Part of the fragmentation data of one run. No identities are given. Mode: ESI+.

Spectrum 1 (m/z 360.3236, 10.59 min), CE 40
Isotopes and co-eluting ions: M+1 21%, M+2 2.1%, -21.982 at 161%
top, over 70% | 360.324
low, up to 10% | 306.970	305.285	302.945	250.939	210.967	163.075	159.801	133.086	109.058	91.054	89.060	64.022

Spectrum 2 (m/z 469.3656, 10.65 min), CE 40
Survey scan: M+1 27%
top, over 70% | 469.366
low, up to 10% | 52.152	52.150

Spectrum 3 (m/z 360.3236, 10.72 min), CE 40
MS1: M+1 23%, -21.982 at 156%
top, over 70% | 360.324
low, up to 10% | 353.730	208.214	173.077	138.122	136.084	95.964	91.054	89.060

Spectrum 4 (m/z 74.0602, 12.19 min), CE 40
top, over 70% | 74.060
mid, 10 to 30% | 56.058
low, up to 10% | 58.037	57.034	56.050	54.042

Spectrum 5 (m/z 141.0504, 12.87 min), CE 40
top, over 70% | 96.963	82.947
high, 30 to 70% | 127.035	113.019	98.942
mid, 10 to 30% | 126.937	117.946	112.967	55.946
low, up to 10% | 135.956	116.953	99.935	99.004	64.937	63.929

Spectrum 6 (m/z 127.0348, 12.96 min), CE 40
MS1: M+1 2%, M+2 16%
top, over 70% | 113.019
high, 30 to 70% | 127.035	99.003	55.935
mid, 10 to 30% | 111.024
low, up to 10% | 114.972	97.008	88.969

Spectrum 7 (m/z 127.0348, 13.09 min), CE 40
top, over 70% | 55.935
high, 30 to 70% | 113.019
mid, 10 to 30% | 127.035	99.003
low, up to 10% | 114.972	111.023	88.969

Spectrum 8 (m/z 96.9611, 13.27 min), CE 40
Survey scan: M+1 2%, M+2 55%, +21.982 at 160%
top, over 70% | 55.935

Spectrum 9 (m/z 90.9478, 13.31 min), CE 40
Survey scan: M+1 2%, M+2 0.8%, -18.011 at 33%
top, over 70% | 72.937
high, 30 to 70% | 90.948

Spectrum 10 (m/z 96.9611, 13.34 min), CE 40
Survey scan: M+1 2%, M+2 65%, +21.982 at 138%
top, over 70% | 55.935

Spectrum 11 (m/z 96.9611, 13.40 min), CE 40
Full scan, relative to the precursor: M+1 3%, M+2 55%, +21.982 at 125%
top, over 70% | 55.935

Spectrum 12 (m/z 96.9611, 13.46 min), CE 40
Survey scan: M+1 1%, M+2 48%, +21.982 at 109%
top, over 70% | 55.935

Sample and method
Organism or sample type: Mus musculus
Mass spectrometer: Thermo Q Exactive HF hybrid Orbitrap
Time: 2 days
Method: positive mode, BEH C18
Treatment: cold exposure 4 C
Material: brown adipose tissue
Genotype: wild type
Data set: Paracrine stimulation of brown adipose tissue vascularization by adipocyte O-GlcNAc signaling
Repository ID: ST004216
